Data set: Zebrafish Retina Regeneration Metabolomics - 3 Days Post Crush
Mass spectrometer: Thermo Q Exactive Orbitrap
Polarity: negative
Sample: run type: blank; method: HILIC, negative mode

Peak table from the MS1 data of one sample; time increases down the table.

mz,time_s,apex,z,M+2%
128.880,25,2.9e4,-,-
293.823,26,3.8e4,-,-
83.049,26,3.3e4,-,-
301.769,26,2.8e4,-,-
100.904,27,3.3e4,-,-
135.920,27,2.3e4,-,-
142.980,28,3.4e4,-,-
153.018,28,3.0e4,-,-
150.066,29,3.6e4,-,-
92.928,29,2.8e4,-,-
249.808,30,4.2e4,-,-
322.775,31,2.6e4,-,-
146.922,32,6.2e4,-,-
266.804,32,3.4e4,-,-
215.128,32,3.2e4,-,-
224.907,32,2.8e4,-,-
106.040,33,4.1e4,-,-
141.019,33,3.4e4,-,-
80.915,33,2.7e4,-,-
138.027,33,2.6e4,-,-
212.839,34,3.2e4,-,-
83.024,34,2.5e4,-,-
215.018,35,3.7e4,-,-
171.870,35,2.5e4,-,-
233.853,36,2.5e4,-,-
100.903,37,2.7e4,-,-
239.059,38,7.2e4,-,-
239.067,38,6.8e4,-,-
165.040,38,4.6e4,-,-
323.106,38,3.9e4,-,-
350.125,38,3.3e4,-,-
179.935,38,3.2e4,-,-
84.989,38,2.3e4,-,-
167.034,39,3.4e4,-,-
200.118,39,3.1e4,-,-
335.051,39,2.8e4,-,-
238.870,39,2.1e4,-,-
139.002,40,3.0e4,-,-
78.917,40,2.7e4,-,-
124.884,40,2.6e4,-,-
212.884,40,2.4e4,-,-
118.991,41,3.2e4,-,-
162.086,41,2.7e4,-,-
128.958,41,2.5e4,-,-
146.922,43,6.1e4,-,-
127.075,43,3.4e4,-,-
340.203,43,3.3e4,-,-
277.144,43,3.0e4,-,-
179.909,43,2.9e4,-,-
223.028,44,4.7e4,-,-
99.044,46,4.5e4,-,-
100.904,46,3.0e4,-,-
142.980,47,5.7e4,-,-
275.824,47,4.5e4,-,-
165.055,47,3.0e4,-,-
166.865,47,2.9e4,-,-
158.071,47,2.4e4,-,-
226.978,48,6.9e4,-,-
196.024,48,4.6e4,-,-
185.045,48,3.3e4,-,-
133.922,48,2.5e4,-,-
242.176,49,5.8e4,-,-
347.757,49,3.9e4,-,-
273.827,49,3.6e4,-,-
236.862,49,3.0e4,-,-
135.894,49,2.8e4,-,-
188.948,49,2.7e4,-,-
215.018,49,2.6e4,-,-
237.871,49,2.4e4,-,-
305.215,50,3.7e4,-,-
130.991,50,3.0e4,-,-
191.858,51,4.8e4,-,-
215.128,51,3.2e4,-,-
178.903,51,3.1e4,-,-
121.039,51,3.0e4,-,-
135.017,51,2.6e4,-,-
142.980,52,4.8e4,-,-
132.019,52,3.3e4,-,-
179.909,52,3.1e4,-,-
135.912,52,2.3e4,-,-
128.958,52,2.3e4,-,-
188.100,53,5.0e4,-,-
187.133,53,3.5e4,-,-
116.020,53,2.7e4,-,-
167.931,54,1.0e5,-,-
140.912,54,7.4e4,-,-
142.909,54,4.5e4,-,-
225.007,54,3.2e4,-,-
180.988,54,2.5e4,-,-
213.076,55,2.6e4,-,-
164.101,56,3.0e4,-,-
180.878,57,4.7e4,-,-
206.921,57,4.6e4,-,-
141.019,57,3.9e4,-,-
215.092,57,3.4e4,-,-
144.976,57,3.1e4,-,-
134.024,57,2.5e4,-,-
100.903,57,2.5e4,-,-
204.924,58,1.3e5,-,-
190.858,58,1.2e5,-,-
170.883,58,1.1e5,-,-
212.884,58,8.6e4,-,-
191.857,58,6.8e4,-,-
212.864,58,5.9e4,-,-
284.838,58,4.9e4,-,-
187.865,58,4.4e4,-,-
245.819,58,4.3e4,-,-
141.868,58,3.9e4,-,-
247.816,58,3.6e4,-,-
189.864,58,3.6e4,-,-
196.024,58,2.5e4,-,-
162.086,59,3.0e4,-,-
167.065,59,2.8e4,-,-
203.092,60,4.7e4,-,-
196.920,60,4.1e4,-,-
208.786,60,3.7e4,-,-
92.928,60,3.5e4,-,-
181.852,60,3.4e4,-,-
386.841,60,2.6e4,-,-
178.903,61,3.8e4,-,-
128.880,61,3.7e4,-,-
125.872,61,3.6e4,-,-
220.797,61,3.5e4,-,-
171.870,61,3.1e4,-,-
346.670,61,3.1e4,-,-
322.775,61,3.0e4,-,-
148.918,61,2.8e4,-,-
146.922,62,5.9e4,-,-
169.873,62,3.3e4,-,-
161.849,62,3.1e4,-,-
98.948,62,3.0e4,-,-
136.893,62,3.0e4,-,-
254.826,62,2.6e4,-,-
301.769,62,2.5e4,-,-
191.858,63,6.6e4,-,-
124.884,63,3.5e4,-,-
150.066,63,3.2e4,-,-
203.798,63,3.0e4,-,-
232.878,63,2.9e4,-,-
255.829,63,2.8e4,-,-
250.884,64,3.0e4,-,-
182.899,64,2.3e4,-,-
177.844,66,3.1e4,-,-
179.935,66,3.0e4,-,-
144.008,66,2.5e4,-,-
71.012,67,9.5e4,-,-
178.919,67,3.2e4,-,-
165.893,68,4.0e4,-,-
141.019,68,3.7e4,-,-
178.903,68,3.4e4,-,-
212.864,68,2.8e4,-,-
215.005,69,9.5e4,-,-
362.779,69,3.0e4,-,-
206.921,69,2.7e4,-,-
126.889,69,2.3e4,-,-
80.915,70,2.7e4,-,-
144.976,70,2.4e4,-,-
156.871,70,2.3e4,-,-
211.885,71,3.8e4,-,-
215.092,71,2.8e4,-,-
191.857,72,6.7e4,-,-
146.922,72,5.3e4,-,-
305.215,72,3.0e4,-,-
277.144,72,2.8e4,-,-
335.891,72,2.7e4,-,-
162.086,73,3.2e4,-,-
165.893,74,5.0e4,-,-
141.019,74,4.1e4,-,-
139.894,74,2.7e4,-,-
140.004,74,2.3e4,-,-
142.909,75,2.8e4,-,-
236.847,75,2.6e4,-,-
255.829,75,2.6e4,-,-
166.022,75,2.3e4,-,-
142.981,76,5.3e4,-,-
375.844,76,3.5e4,-,-
167.034,76,3.1e4,-,-
178.903,76,2.9e4,-,-
182.899,76,2.6e4,-,-
340.835,76,2.0e4,-,-
257.919,77,2.8e4,-,-
194.923,77,2.6e4,-,-
74.960,78,3.8e4,-,-
279.163,78,3.7e4,-,-
115.014,78,2.9e4,-,-
144.065,78,2.7e4,-,-
135.894,78,2.7e4,-,-
141.019,79,3.4e4,-,-
198.953,79,2.7e4,-,-
270.207,79,2.4e4,-,-
165.893,80,4.6e4,-,-
232.935,80,3.0e4,-,-
316.874,81,2.9e4,-,-
220.797,81,2.7e4,-,-
194.988,81,2.6e4,-,-
167.065,81,2.1e4,-,-
135.017,82,2.8e4,-,-
177.844,82,2.5e4,-,-
140.912,83,4.1e4,-,-
100.904,83,2.7e4,-,-
321.903,83,2.5e4,-,-
144.976,84,2.9e4,-,-
179.935,84,2.6e4,-,-
229.937,85,3.4e4,-,-
191.858,86,6.2e4,-,-
165.007,86,2.2e4,-,-
158.071,88,2.9e4,-,-
166.013,88,2.6e4,-,-
83.049,89,3.0e4,-,-
164.034,89,2.3e4,-,-
196.024,90,2.9e4,-,-
215.015,91,7.4e4,-,-
167.033,92,2.9e4,-,-
181.050,92,2.8e4,-,-
169.873,92,2.8e4,-,-
188.949,92,2.3e4,-,-
229.901,92,2.2e4,-,-
236.847,93,3.4e4,-,-
178.919,93,3.2e4,-,-
139.002,93,3.1e4,-,-
78.917,93,2.6e4,-,-
215.936,93,2.4e4,-,-
297.817,93,2.1e4,-,-
191.857,94,5.6e4,-,-
142.980,94,5.2e4,-,-
270.798,94,4.7e4,-,-
181.852,94,2.9e4,-,-
330.807,95,2.7e4,-,-
153.018,96,2.5e4,-,-
112.986,97,1.0e5,-,-
165.893,97,3.7e4,-,-
141.019,97,3.0e4,-,-
340.203,97,2.7e4,-,-
135.912,97,2.5e4,-,-
305.215,98,3.2e4,-,-
337.205,98,2.8e4,-,-
121.912,99,3.6e4,-,-
180.878,99,3.3e4,-,-
193.086,99,2.4e4,-,-
158.081,99,2.3e4,-,-
164.101,100,3.7e4,-,-
125.872,100,2.9e4,-,-
188.100,100,2.3e4,-,-
117.924,101,3.5e4,-,-
250.884,101,2.7e4,-,-
100.904,101,2.6e4,-,-
203.798,101,2.3e4,-,-
191.858,102,6.1e4,-,-
144.976,102,2.4e4,-,-
142.980,103,5.6e4,-,-
167.033,103,3.2e4,-,-
132.952,103,2.9e4,-,-
320.778,103,2.4e4,-,-
204.791,104,4.0e4,-,-
141.019,104,3.5e4,-,-
212.864,104,2.6e4,-,-
215.016,105,3.1e4,-,-
255.815,106,3.7e4,-,-
162.086,106,3.2e4,-,-
215.128,106,3.1e4,-,-
127.075,106,2.8e4,-,-
135.894,106,2.5e4,-,-
165.893,107,4.2e4,-,-
257.812,107,3.7e4,-,-
347.757,107,3.6e4,-,-
362.779,107,2.6e4,-,-
281.853,108,3.1e4,-,-
135.017,108,2.6e4,-,-
255.829,108,2.3e4,-,-
112.003,110,5.0e4,-,-
141.019,110,4.3e4,-,-
266.804,110,4.2e4,-,-
178.903,110,3.0e4,-,-
194.923,111,3.5e4,-,-
262.854,111,2.8e4,-,-
177.844,111,2.4e4,-,-
230.899,112,4.5e4,-,-
245.819,112,3.4e4,-,-
270.207,112,3.1e4,-,-
148.918,112,2.6e4,-,-
215.015,113,6.2e4,-,-
275.824,113,3.1e4,-,-
316.874,114,2.8e4,-,-
191.858,115,6.0e4,-,-
247.816,115,3.5e4,-,-
297.869,116,4.8e4,-,-
239.858,116,3.5e4,-,-
212.979,116,3.4e4,-,-
98.948,116,2.8e4,-,-
100.904,116,2.5e4,-,-
273.827,117,3.1e4,-,-
203.798,117,2.7e4,-,-
139.014,117,2.2e4,-,-
83.024,118,2.9e4,-,-
206.921,119,3.4e4,-,-
215.092,119,3.0e4,-,-
181.852,119,2.9e4,-,-
337.205,119,2.5e4,-,-
335.891,119,2.5e4,-,-
212.954,119,2.5e4,-,-
123.901,120,2.7e4,-,-
180.958,121,4.0e4,-,-
146.922,122,5.4e4,-,-
316.739,122,4.7e4,-,-
185.013,122,4.7e4,-,-
284.838,122,3.3e4,-,-
141.019,123,4.2e4,-,-
293.823,123,4.0e4,-,-
167.034,124,3.8e4,-,-
191.858,125,7.3e4,-,-
249.808,125,3.5e4,-,-
233.853,125,3.4e4,-,-
135.920,126,3.5e4,-,-
179.070,126,2.9e4,-,-
188.941,126,2.8e4,-,-
115.014,127,2.6e4,-,-
178.903,128,2.8e4,-,-
161.044,129,2.9e4,-,-
112.986,130,9.3e4,-,-
154.868,131,3.8e4,-,-
141.019,133,4.5e4,-,-
165.893,134,5.0e4,-,-
188.984,134,4.3e4,-,-
125.023,134,3.0e4,-,-
419.807,135,2.4e4,-,-
146.922,136,5.5e4,-,-
330.958,136,3.5e4,-,-
331.919,136,3.2e4,-,-
232.935,136,2.6e4,-,-
127.002,137,4.8e4,-,-
191.929,139,3.8e4,-,-
238.912,140,8.2e4,-,-
146.922,140,5.1e4,-,-
161.935,140,4.5e4,-,-
159.010,140,4.4e4,-,-
184.868,140,3.1e4,-,-
91.001,141,8.3e4,-,-
191.858,141,7.6e4,-,-
236.988,141,6.3e4,-,-
115.019,141,3.0e4,-,-
326.187,142,3.5e4,-,-
141.055,142,2.8e4,-,-
115.075,142,2.7e4,-,-
159.938,143,1.0e5,-,-
254.976,144,4.8e4,-,-
132.953,144,3.5e4,-,-
184.992,145,4.3e4,-,-
305.215,145,4.2e4,-,-
128.958,145,3.9e4,-,-
228.798,145,3.6e4,-,-
154.868,145,3.3e4,-,-
228.902,145,2.7e4,-,-
140.982,146,1.4e5,-,-
137.990,146,7.2e4,-,-
194.988,146,6.4e4,-,-
141.019,146,5.7e4,-,-
338.197,146,4.6e4,-,-
113.998,146,4.3e4,-,-
162.981,147,7.4e4,-,-
252.980,147,7.0e4,-,-
218.817,147,3.4e4,-,-
149.002,147,3.3e4,-,-
163.025,147,2.9e4,-,-
244.959,147,2.7e4,-,-
112.986,149,6.7e4,-,-
118.991,149,5.4e4,-,-
281.980,149,3.9e4,-,-
299.829,150,1.1e5,-,-
285.992,150,1.1e5,-,-
228.883,150,5.4e4,-,-
303.823,150,4.9e4,-,-
236.998,150,4.5e4,-,-
285.995,150,4.3e4,-,-
179.841,150,4.2e4,-,-
201.112,150,3.8e4,-,-
263.852,151,1.3e5,-,-
279.960,151,7.5e4,-,-
104.020,151,5.1e4,-,-
357.938,151,4.0e4,-,-
203.978,151,3.7e4,-,-
242.961,151,3.6e4,-,-
194.998,151,2.9e4,-,-
232.935,151,2.8e4,-,-
156.007,152,1.1e5,-,-
294.179,152,9.0e4,-,-
198.017,152,4.0e4,-,-
111.996,152,3.8e4,-,-
125.023,152,3.1e4,-,-
288.850,152,2.8e4,-,-
203.988,153,1.2e5,-,-
153.014,153,7.1e4,-,-
243.899,153,5.8e4,-,-
294.982,153,5.6e4,-,-
341.829,153,5.4e4,-,-
198.873,153,4.7e4,-,-
163.995,153,4.3e4,-,-
230.986,153,4.0e4,-,-
147.092,153,3.7e4,-,-
133.076,153,3.7e4,-,-
282.841,153,2.6e4,-,-
